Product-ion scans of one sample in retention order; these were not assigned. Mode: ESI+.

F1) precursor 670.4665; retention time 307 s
653.447 | 999 / 617.503 | 44 / 519.368 | 479 / 501.349 | 126 / 495.396 | 71
481.389 | 48 / 385.294 | 373 / 367.294 | 56 / 239.232 | 111 / 119.086 | 133

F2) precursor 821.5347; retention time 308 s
821.543 | 999 / 804.534 | 14 / 803.519 | 13 / 762.473 | 70 / 761.485 | 16
638.494 | 25 / 638.466 | 26 / 385.273 | 151 / 339.288 | 236 / 184.075 | 14

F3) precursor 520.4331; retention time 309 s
503.350 | 433 / 503.312 | 929 / 430.387 | 515 / 369.357 | 212 / 357.207 | 261
184.074 | 356 / 130.095 | 378 / 129.096 | 235 / 102.132 | 221 / 88.112 | 999

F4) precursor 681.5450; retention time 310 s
664.458 | 519 / 639.305 | 229 / 622.504 | 171 / 622.472 | 183 / 621.323 | 663
621.300 | 999 / 565.240 | 355 / 552.329 | 153 / 498.494 | 200 / 59.062 | 479

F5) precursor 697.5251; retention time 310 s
697.517 | 999 / 695.292 | 6 / 638.451 | 194 / 638.184 | 5 / 514.457 | 108
475.303 | 7 / 419.237 | 5 / 385.236 | 11

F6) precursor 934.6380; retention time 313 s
934.640 | 999 / 805.491 | 65 / 749.428 | 168 / 731.417 | 74 / 693.361 | 102
675.352 | 40 / 637.301 | 62 / 581.238 | 58 / 527.301 | 74 / 471.236 | 41

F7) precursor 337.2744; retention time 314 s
337.271 | 295 / 279.089 | 42 / 201.052 | 20 / 59.063 | 999

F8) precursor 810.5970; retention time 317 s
810.591 | 999 / 793.534 | 21 / 792.580 | 26 / 752.522 | 29 / 625.512 | 372
624.502 | 218 / 623.504 | 49 / 617.511 | 22 / 339.287 | 21 / 184.073 | 85

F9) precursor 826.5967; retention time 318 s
826.588 | 999 / 808.583 | 701 / 767.469 | 20 / 626.510 | 19 / 184.073 | 144

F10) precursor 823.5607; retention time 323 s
823.561 | 999 / 806.533 | 416 / 805.574 | 32 / 764.490 | 23 / 647.511 | 20
623.503 | 932 / 387.290 | 40 / 339.289 | 47 / 184.074 | 40 / 86.061 | 27

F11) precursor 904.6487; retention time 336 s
904.647 | 865 / 887.565 | 150 / 804.555 | 159 / 730.538 | 717 / 631.567 | 32
627.535 | 999 / 605.548 | 67 / 604.537 | 23 / 577.520 | 34 / 184.073 | 93

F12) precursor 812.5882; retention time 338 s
812.587 | 999 / 804.553 | 92 / 754.540 | 957 / 671.503 | 227 / 627.534 | 272
619.533 | 34 / 601.517 | 104 / 339.289 | 42 / 337.273 | 29 / 184.073 | 173

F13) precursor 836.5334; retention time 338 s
778.542 | 665 / 695.507 | 604 / 651.535 | 999 / 650.520 | 47 / 643.534 | 144
623.501 | 168 / 429.376 | 44 / 387.293 | 61 / 313.275 | 426 / 184.074 | 157

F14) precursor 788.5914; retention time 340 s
788.596 | 502 / 780.552 | 90 / 730.541 | 999 / 647.501 | 212 / 184.074 | 165

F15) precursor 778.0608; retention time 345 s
758.556 | 60 / 757.562 | 103 / 756.557 | 76 / 719.461 | 999 / 595.469 | 815
589.520 | 180 / 573.487 | 165 / 184.073 | 273 / 146.982 | 82

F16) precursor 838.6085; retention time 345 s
838.600 | 291 / 830.572 | 63 / 780.554 | 999 / 653.542 | 111 / 184.073 | 117

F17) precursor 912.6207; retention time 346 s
912.609 | 424 / 854.569 | 999 / 652.538 | 140 / 184.073 | 85

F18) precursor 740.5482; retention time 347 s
625.520 | 28 / 599.496 | 999 / 598.491 | 140 / 597.488 | 81 / 551.506 | 56
313.263 | 28 / 312.262 | 46 / 311.260 | 38

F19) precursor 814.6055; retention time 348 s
781.560 | 21 / 780.557 | 25 / 756.555 | 999 / 673.510 | 158 / 184.074 | 127

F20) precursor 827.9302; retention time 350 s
810.604 | 66 / 809.592 | 460 / 807.578 | 168 / 806.573 | 105 / 769.479 | 999
768.448 | 47 / 645.482 | 920 / 623.502 | 92 / 184.072 | 387 / 146.981 | 54

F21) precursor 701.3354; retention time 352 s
684.457 | 56 / 603.522 | 159 / 184.072 | 999

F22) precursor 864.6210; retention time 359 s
864.623 | 224 / 806.570 | 999 / 184.073 | 104

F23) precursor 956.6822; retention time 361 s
956.680 | 923 / 783.572 | 24 / 782.569 | 999 / 184.073 | 105

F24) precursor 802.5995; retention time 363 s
802.590 | 999 / 785.535 | 26 / 782.573 | 108 / 744.563 | 84 / 744.536 | 42
743.459 | 67 / 647.498 | 27 / 619.464 | 31 / 219.176 | 41 / 184.073 | 131

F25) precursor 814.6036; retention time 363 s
806.571 | 999 / 756.554 | 531 / 673.517 | 839 / 629.541 | 669 / 628.537 | 187
627.530 | 98 / 342.307 | 35 / 341.306 | 42 / 339.293 | 34 / 184.073 | 219

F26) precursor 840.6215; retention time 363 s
840.609 | 393 / 832.577 | 25 / 807.561 | 22 / 782.567 | 999 / 655.577 | 40
655.551 | 97 / 654.548 | 34 / 184.073 | 133

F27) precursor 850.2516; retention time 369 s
850.252 | 999 / 815.209 | 150 / 665.555 | 73 / 503.106 | 46 / 445.121 | 186
429.088 | 142 / 371.102 | 263 / 355.070 | 400 / 341.019 | 98 / 281.051 | 91

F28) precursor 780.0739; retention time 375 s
760.581 | 589 / 759.573 | 999 / 758.573 | 637 / 721.482 | 543 / 625.508 | 73
597.487 | 458 / 575.521 | 46 / 575.503 | 72 / 185.075 | 90 / 184.073 | 674

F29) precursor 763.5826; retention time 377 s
763.584 | 109 / 623.504 | 999

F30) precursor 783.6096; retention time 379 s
781.072 | 104 / 497.343 | 23 / 185.076 | 384 / 184.073 | 999 / 125.001 | 69
86.098 | 26

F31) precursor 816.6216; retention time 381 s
816.615 | 300 / 808.585 | 176 / 758.569 | 999 / 675.530 | 33 / 184.073 | 156

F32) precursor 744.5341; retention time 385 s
744.543 | 999 / 603.519 | 514 / 602.515 | 109 / 601.510 | 180 / 600.513 | 25
575.504 | 219 / 315.279 | 18 / 314.278 | 17 / 184.074 | 32 / 170.058 | 14

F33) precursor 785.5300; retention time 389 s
783.085 | 211 / 602.520 | 27 / 497.342 | 42 / 496.339 | 34 / 185.075 | 389
184.961 | 59 / 184.856 | 28 / 184.072 | 999 / 125.000 | 100 / 86.098 | 42

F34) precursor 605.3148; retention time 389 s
605.311 | 999 / 588.481 | 61 / 575.307 | 282 / 570.470 | 73 / 347.190 | 22
338.279 | 122 / 337.273 | 84 / 334.211 | 12 / 310.248 | 13 / 117.010 | 46

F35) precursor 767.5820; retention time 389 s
765.094 | 20 / 626.521 | 999 / 625.519 | 245 / 624.529 | 21 / 340.293 | 137
339.290 | 139

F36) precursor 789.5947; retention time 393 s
789.596 | 999 / 746.477 | 35 / 731.604 | 75 / 730.499 | 13 / 649.521 | 478
648.503 | 76 / 604.532 | 16 / 186.077 | 34 / 185.075 | 29 / 184.073 | 76

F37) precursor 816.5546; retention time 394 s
816.562 | 999 / 758.572 | 121 / 675.536 | 963 / 631.568 | 26 / 184.073 | 44

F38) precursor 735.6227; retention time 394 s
733.231 | 112 / 552.503 | 20 / 497.341 | 42 / 496.340 | 26 / 479.334 | 25
185.076 | 441 / 184.073 | 999 / 125.000 | 93 / 86.098 | 34

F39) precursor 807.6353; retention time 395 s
748.499 | 51 / 624.506 | 55 / 185.076 | 127 / 184.073 | 999 / 124.999 | 26

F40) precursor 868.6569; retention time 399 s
868.652 | 223 / 810.602 | 999 / 785.591 | 119 / 184.074 | 99

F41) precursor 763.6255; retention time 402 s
761.153 | 79 / 187.080 | 61 / 186.078 | 403 / 185.077 | 520 / 184.074 | 999
125.000 | 35

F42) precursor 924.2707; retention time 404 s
924.271 | 999 / 889.242 | 85 / 889.211 | 62 / 837.617 | 91 / 445.122 | 141
429.091 | 174 / 371.102 | 209 / 355.070 | 240 / 341.015 | 75 / 281.051 | 51

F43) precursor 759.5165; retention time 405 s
185.076 | 68 / 184.074 | 999 / 125.000 | 26

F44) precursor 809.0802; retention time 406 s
809.084 | 81 / 783.573 | 168 / 782.567 | 185 / 761.589 | 187 / 760.587 | 197
750.518 | 55 / 673.515 | 40 / 626.516 | 50 / 185.077 | 113 / 184.074 | 999

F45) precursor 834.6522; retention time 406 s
831.943 | 273 / 550.329 | 36 / 524.373 | 75 / 185.168 | 42 / 185.067 | 58
184.962 | 49 / 184.858 | 66 / 184.073 | 999 / 125.000 | 111 / 86.098 | 48

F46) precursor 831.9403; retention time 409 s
812.606 | 126 / 811.601 | 384 / 810.598 | 337 / 786.605 | 23 / 773.503 | 999
649.512 | 873 / 627.529 | 72 / 184.072 | 230 / 146.981 | 30

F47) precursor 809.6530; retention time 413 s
808.011 | 51 / 786.599 | 28 / 750.516 | 43 / 626.519 | 28 / 524.372 | 22
184.073 | 999 / 125.000 | 33

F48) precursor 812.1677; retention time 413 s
810.013 | 96 / 186.078 | 161 / 185.076 | 415 / 184.073 | 999 / 125.000 | 52

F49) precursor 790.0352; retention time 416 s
787.094 | 23 / 747.495 | 68 / 649.516 | 271 / 605.554 | 28 / 187.081 | 56
186.079 | 336 / 185.077 | 430 / 184.074 | 999 / 125.001 | 39

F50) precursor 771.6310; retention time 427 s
630.551 | 999 / 629.546 | 101 / 628.536 | 53

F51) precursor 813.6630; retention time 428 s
811.027 | 229 / 630.554 | 27 / 525.375 | 47 / 524.371 | 38 / 185.075 | 379
184.961 | 54 / 184.856 | 28 / 184.073 | 999 / 125.000 | 97 / 86.098 | 41

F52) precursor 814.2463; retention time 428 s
812.021 | 110 / 525.373 | 27 / 186.078 | 205 / 185.076 | 459 / 184.073 | 999
125.000 | 61

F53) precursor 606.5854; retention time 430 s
589.482 | 171 / 571.472 | 666 / 339.288 | 999 / 333.241 | 74 / 313.274 | 502
307.225 | 52 / 259.206 | 47 / 233.192 | 47 / 217.193 | 21 / 185.133 | 21

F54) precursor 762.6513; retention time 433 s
760.172 | 136 / 579.533 | 27 / 524.371 | 28 / 510.354 | 47 / 492.343 | 25
185.074 | 30 / 184.960 | 54 / 184.072 | 999 / 125.000 | 103 / 86.097 | 42

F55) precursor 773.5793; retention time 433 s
762.598 | 45 / 632.560 | 999 / 631.558 | 187 / 630.553 | 218 / 185.076 | 85
184.073 | 441

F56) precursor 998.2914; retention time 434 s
998.304 | 999 / 963.245 | 266 / 824.630 | 247 / 503.113 | 134 / 445.123 | 230
429.090 | 313 / 371.101 | 405 / 355.069 | 464 / 341.015 | 134 / 281.054 | 120

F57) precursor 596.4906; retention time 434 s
579.467 | 351 / 561.488 | 999 / 339.289 | 72 / 337.275 | 200 / 325.275 | 517
323.222 | 230 / 311.258 | 427 / 299.257 | 225 / 297.243 | 48

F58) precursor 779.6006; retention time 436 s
639.570 | 23 / 638.558 | 999 / 637.553 | 72 / 393.296 | 35 / 392.291 | 43
391.279 | 52 / 390.305 | 190 / 389.305 | 120 / 388.292 | 92 / 387.287 | 79

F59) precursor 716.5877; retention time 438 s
716.595 | 999 / 601.512 | 70 / 575.507 | 185 / 507.375 | 16 / 506.370 | 20
417.327 | 14 / 399.332 | 20 / 339.287 | 21 / 321.211 | 19 / 184.073 | 190

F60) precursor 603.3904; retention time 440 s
585.602 | 139 / 585.534 | 139 / 313.292 | 510 / 313.265 | 255 / 273.217 | 999
264.274 | 702 / 231.226 | 88 / 231.210 | 350

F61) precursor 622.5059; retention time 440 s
605.509 | 353 / 587.502 | 999 / 349.241 | 25 / 339.288 | 41 / 337.274 | 662
325.275 | 581 / 323.260 | 25 / 323.222 | 88 / 263.236 | 40

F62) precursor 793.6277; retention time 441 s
793.626 | 999 / 653.550 | 55 / 652.538 | 625 / 651.540 | 39 / 187.079 | 14
186.076 | 36 / 185.075 | 30 / 184.073 | 73

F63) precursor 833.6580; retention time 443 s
788.622 | 103 / 774.577 | 999 / 746.573 | 409 / 650.581 | 536 / 650.521 | 180
605.551 | 458 / 185.077 | 50 / 184.073 | 591

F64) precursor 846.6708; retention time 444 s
846.666 | 233 / 788.617 | 999 / 184.073 | 107

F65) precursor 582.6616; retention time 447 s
564.545 | 179 / 549.486 | 246 / 547.471 | 999 / 519.464 | 55 / 337.274 | 166
326.318 | 87 / 313.275 | 149 / 311.262 | 173 / 311.249 | 73 / 285.243 | 78

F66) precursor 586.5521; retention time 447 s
569.506 | 80 / 551.494 | 999 / 341.295 | 43 / 340.294 | 47 / 315.280 | 145
314.277 | 208 / 313.269 | 233 / 312.261 | 184 / 311.258 | 99 / 286.246 | 43

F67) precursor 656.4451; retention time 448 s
639.514 | 587 / 638.625 | 432 / 638.592 | 421 / 621.493 | 611 / 621.418 | 581
591.389 | 594 / 339.287 | 451 / 313.277 | 793 / 311.257 | 999 / 309.051 | 684

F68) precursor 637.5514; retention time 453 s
637.548 | 999 / 620.520 | 457 / 602.513 | 360 / 363.278 | 77 / 316.281 | 162
315.279 | 402 / 314.276 | 411 / 313.271 | 179 / 289.244 | 71 / 288.239 | 91

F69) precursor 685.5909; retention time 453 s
668.533 | 489 / 650.521 | 417 / 386.278 | 225 / 385.272 | 168 / 340.293 | 980
339.289 | 999 / 312.240 | 109 / 311.236 | 120 / 294.230 | 67 / 293.226 | 82

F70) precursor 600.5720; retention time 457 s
600.566 | 999 / 583.503 | 21 / 582.557 | 85 / 565.512 | 90 / 313.275 | 29
282.282 | 45 / 280.261 | 27 / 264.269 | 224 / 262.254 | 183 / 236.238 | 21

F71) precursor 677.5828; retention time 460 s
677.585 | 999 / 618.203 | 6 / 617.183 | 28 / 579.530 | 25 / 59.062 | 162

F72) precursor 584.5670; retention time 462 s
567.502 | 50 / 566.541 | 40 / 549.485 | 999 / 339.290 | 36 / 313.274 | 224
311.259 | 174 / 300.288 | 70 / 285.244 | 40 / 282.278 | 66

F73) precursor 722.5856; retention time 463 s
722.576 | 999 / 705.565 | 34 / 663.451 | 102 / 581.566 | 33 / 581.534 | 59
575.506 | 207 / 449.325 | 135 / 425.328 | 112 / 423.313 | 35 / 59.062 | 53

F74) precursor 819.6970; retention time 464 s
819.691 | 999 / 817.068 | 12 / 813.681 | 14 / 761.590 | 61 / 760.618 | 35
636.624 | 15 / 612.604 | 8 / 604.590 | 7 / 548.402 | 6 / 184.073 | 172

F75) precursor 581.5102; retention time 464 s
563.553 | 999 / 563.506 | 879 / 545.552 | 82 / 325.276 | 97 / 313.276 | 185
299.259 | 94 / 269.268 | 70 / 264.274 | 81 / 251.258 | 220 / 250.255 | 251

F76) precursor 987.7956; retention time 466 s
987.798 | 999 / 814.679 | 22 / 813.687 | 872 / 184.074 | 124

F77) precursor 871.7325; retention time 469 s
871.727 | 303 / 813.685 | 999 / 811.658 | 24 / 184.073 | 139

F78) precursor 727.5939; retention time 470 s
727.594 | 999 / 692.592 | 54 / 668.490 | 25 / 667.484 | 639 / 607.466 | 188
578.526 | 122 / 454.347 | 23 / 340.294 | 28 / 295.195 | 115 / 59.063 | 60

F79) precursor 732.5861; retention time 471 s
591.568 | 999 / 184.073 | 236 / 88.113 | 32

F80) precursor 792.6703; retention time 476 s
757.637 | 46 / 651.534 | 999 / 630.623 | 35 / 614.624 | 26 / 612.609 | 95
577.523 | 103 / 264.266 | 244 / 186.078 | 120 / 185.075 | 221 / 184.074 | 687

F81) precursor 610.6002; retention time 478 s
593.513 | 65 / 577.518 | 30 / 575.502 | 999 / 339.290 | 142 / 337.273 | 480
313.272 | 486 / 311.258 | 83 / 263.236 | 30

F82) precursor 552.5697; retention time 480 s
552.571 | 999 / 535.522 | 8 / 534.556 | 349 / 296.332 | 11 / 286.311 | 40
284.295 | 97 / 268.300 | 304 / 264.266 | 40

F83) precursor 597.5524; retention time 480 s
579.526 | 999 / 577.519 | 26 / 561.568 | 29 / 341.297 | 71 / 340.296 | 89
339.291 | 38 / 315.281 | 78 / 314.277 | 113 / 313.274 | 60 / 265.269 | 30

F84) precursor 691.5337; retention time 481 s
691.532 | 999 / 674.569 | 226 / 656.555 | 154 / 576.507 | 45 / 391.308 | 39
390.311 | 27 / 342.300 | 28 / 341.296 | 54 / 340.290 | 44 / 339.290 | 26

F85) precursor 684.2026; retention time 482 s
684.205 | 999 / 429.089 | 273 / 400.986 | 21 / 355.068 | 111 / 341.018 | 178
339.292 | 26 / 281.052 | 32 / 266.999 | 21 / 221.083 | 49 / 207.033 | 24

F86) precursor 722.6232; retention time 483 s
705.581 | 49 / 607.569 | 51 / 603.536 | 315 / 577.516 | 999 / 575.504 | 97
449.326 | 264 / 423.313 | 218 / 339.289 | 57 / 102.127 | 168 / 102.091 | 89

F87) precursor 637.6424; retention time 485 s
621.548 | 67 / 620.534 | 29 / 619.623 | 45 / 603.536 | 999 / 602.519 | 111
341.306 | 158 / 340.294 | 29 / 339.290 | 551 / 338.278 | 23 / 337.275 | 155

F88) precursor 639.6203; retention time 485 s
622.549 | 144 / 604.537 | 999 / 603.536 | 50 / 342.309 | 288 / 341.305 | 264
340.292 | 529 / 339.289 | 510 / 338.278 | 253 / 337.274 | 228 / 265.253 | 32

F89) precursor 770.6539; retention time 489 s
735.643 | 63 / 735.610 | 139 / 629.545 | 999 / 628.536 | 95 / 577.522 | 603
497.390 | 99 / 453.329 | 63 / 437.320 | 139 / 411.314 | 73 / 184.072 | 138

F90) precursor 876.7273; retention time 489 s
859.775 | 61 / 841.693 | 155 / 603.536 | 661 / 587.470 | 69 / 579.535 | 45
578.527 | 42 / 577.520 | 999 / 576.512 | 56 / 575.503 | 79 / 547.475 | 52

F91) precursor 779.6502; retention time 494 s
779.651 | 999 / 744.628 | 38 / 604.538 | 73 / 578.522 | 41 / 576.501 | 50
508.411 | 40 / 506.390 | 113 / 505.384 | 70 / 480.370 | 97 / 479.369 | 81

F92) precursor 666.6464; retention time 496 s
649.567 | 451 / 648.630 | 127 / 631.559 | 999 / 575.505 | 243 / 393.301 | 252
369.301 | 173 / 364.291 | 202 / 343.312 | 141 / 342.309 | 237 / 341.302 | 169

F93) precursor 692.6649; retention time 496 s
692.657 | 999 / 675.584 | 383 / 657.570 | 436 / 577.517 | 230 / 414.265 | 69
393.328 | 81 / 392.324 | 72 / 340.294 | 110 / 339.289 | 74 / 59.063 | 61

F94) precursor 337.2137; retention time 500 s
337.215 | 566 / 295.210 | 24 / 279.081 | 31 / 263.234 | 22 / 254.153 | 49
201.050 | 24 / 67.055 | 21 / 59.063 | 999

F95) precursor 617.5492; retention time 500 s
599.598 | 214 / 582.544 | 999 / 344.312 | 121 / 343.313 | 229 / 342.305 | 172
315.281 | 184 / 314.277 | 182 / 313.274 | 116 / 263.256 | 390 / 262.252 | 527

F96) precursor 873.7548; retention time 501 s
873.763 | 836 / 856.743 | 34 / 815.698 | 999 / 602.531 | 48 / 600.509 | 66
599.490 | 30 / 576.507 | 98 / 575.504 | 59 / 574.487 | 45 / 184.073 | 153

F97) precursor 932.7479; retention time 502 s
915.737 | 259 / 897.731 | 999 / 879.725 | 214 / 758.562 | 86 / 617.512 | 235
615.462 | 960 / 603.537 | 647 / 601.519 | 171 / 577.525 | 148 / 277.181 | 139

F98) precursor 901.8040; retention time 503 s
884.699 | 569 / 866.698 | 409 / 630.481 | 999 / 629.474 | 437 / 628.468 | 260
604.464 | 549 / 603.461 | 249 / 574.490 | 549 / 573.487 | 282 / 293.212 | 209

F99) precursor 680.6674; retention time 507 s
680.666 | 999 / 663.455 | 373 / 607.394 | 121 / 604.599 | 96 / 551.329 | 92
495.266 | 93 / 409.333 | 30 / 381.299 | 68 / 264.269 | 25 / 59.063 | 240

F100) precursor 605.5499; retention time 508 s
603.644 | 77 / 587.597 | 387 / 575.592 | 108 / 283.283 | 175 / 282.280 | 199
267.268 | 40 / 265.272 | 909 / 264.269 | 999 / 253.272 | 91 / 252.269 | 126

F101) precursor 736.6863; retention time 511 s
676.479 | 78 / 649.631 | 242 / 648.651 | 47 / 648.619 | 100 / 631.620 | 584
630.619 | 324 / 264.269 | 106 / 184.073 | 70 / 89.116 | 89 / 88.113 | 999

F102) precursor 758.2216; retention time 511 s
758.222 | 999 / 503.108 | 169 / 429.089 | 121 / 415.037 | 73 / 355.070 | 75
341.018 | 99 / 281.051 | 215 / 221.084 | 47 / 184.073 | 232 / 147.065 | 24

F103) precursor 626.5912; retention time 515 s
626.593 | 999 / 609.571 | 17 / 608.591 | 420 / 591.554 | 15 / 578.588 | 53
332.299 | 76 / 315.272 | 44 / 314.288 | 172 / 297.261 | 72 / 266.285 | 64

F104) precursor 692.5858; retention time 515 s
675.593 | 253 / 657.583 | 999 / 577.519 | 29 / 575.504 | 26 / 395.353 | 372
393.338 | 134 / 367.323 | 29 / 365.306 | 27 / 339.290 | 148 / 337.275 | 300

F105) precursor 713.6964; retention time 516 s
713.692 | 999 / 677.662 | 14 / 626.625 | 19 / 626.585 | 56 / 625.631 | 33
624.639 | 12 / 578.593 | 12 / 443.098 | 13 / 314.298 | 18 / 88.113 | 250

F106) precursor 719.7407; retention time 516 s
719.742 | 999 / 632.633 | 88 / 618.610 | 108 / 604.533 | 130 / 602.524 | 251
600.514 | 153 / 420.322 | 123 / 398.335 | 248 / 397.329 | 135 / 88.113 | 228

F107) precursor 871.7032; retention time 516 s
854.726 | 68 / 853.726 | 184 / 615.496 | 999 / 603.533 | 134 / 589.484 | 890
577.518 | 775 / 576.505 | 80 / 575.508 | 234 / 277.219 | 82 / 184.072 | 209

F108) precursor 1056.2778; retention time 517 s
1056.277 | 999 / 666.597 | 59 / 605.549 | 69 / 603.538 | 109 / 445.122 | 94
429.093 | 61 / 371.100 | 137 / 355.070 | 123 / 341.020 | 48 / 281.051 | 33

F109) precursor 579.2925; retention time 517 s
579.296 | 155 / 301.141 | 999

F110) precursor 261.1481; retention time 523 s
220.057 | 212 / 160.035 | 515 / 159.037 | 144 / 159.000 | 217 / 143.068 | 137
141.006 | 204 / 140.005 | 203 / 99.978 | 389 / 98.973 | 999 / 71.953 | 170

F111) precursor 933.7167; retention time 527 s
933.726 | 999 / 916.722 | 15 / 915.709 | 12 / 898.756 | 148 / 880.744 | 34
774.635 | 61 / 616.500 | 118 / 615.498 | 58 / 604.539 | 51 / 603.535 | 25

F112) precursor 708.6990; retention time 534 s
708.690 | 999 / 632.632 | 90 / 603.533 | 85 / 575.503 | 399 / 437.362 | 84
435.346 | 331 / 411.346 | 231 / 409.330 | 178 / 263.236 | 23 / 59.063 | 212

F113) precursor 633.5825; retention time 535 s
615.625 | 424 / 603.625 | 101 / 369.393 | 37 / 368.390 | 25 / 283.282 | 109
282.280 | 162 / 265.272 | 768 / 264.269 | 999 / 253.272 | 63 / 252.268 | 110

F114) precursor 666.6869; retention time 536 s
666.680 | 999 / 649.628 | 48 / 648.623 | 25 / 631.567 | 302 / 551.492 | 22
369.335 | 27 / 367.322 | 128 / 339.291 | 100 / 337.282 | 28 / 59.062 | 87

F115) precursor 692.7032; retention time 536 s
692.702 | 999 / 674.651 | 25 / 657.579 | 41 / 577.518 | 271 / 414.271 | 193
413.267 | 115 / 393.338 | 22 / 302.143 | 34 / 301.139 | 65 / 59.062 | 69

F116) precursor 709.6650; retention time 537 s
632.633 | 204 / 604.538 | 530 / 576.507 | 999 / 550.498 | 283 / 436.350 | 752
435.350 | 390 / 412.349 | 626 / 411.348 | 479 / 410.333 | 351 / 59.063 | 536

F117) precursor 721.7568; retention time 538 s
721.752 | 894 / 704.619 | 221 / 703.695 | 145 / 686.618 | 999 / 634.658 | 179
604.540 | 244 / 424.388 | 208 / 422.364 | 168 / 397.281 | 109 / 88.113 | 249

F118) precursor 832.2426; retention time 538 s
832.241 | 999 / 815.679 | 33 / 601.526 | 29 / 575.501 | 36 / 503.105 | 41
429.086 | 44 / 355.069 | 274 / 341.018 | 31 / 281.050 | 84 / 221.084 | 47

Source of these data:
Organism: Mus musculus
Method: QTOF positive mode
Material: liver
Genotype: wild type
Medium: high fat diet for 10 weeks
Title: Metabolomics Workbench ST000683 - GNPS - Untargeted Lipidomics for hepatic lipid profile wild type versus knockout
Tags: Metabolomics Workbench, ST000683, MS analysis
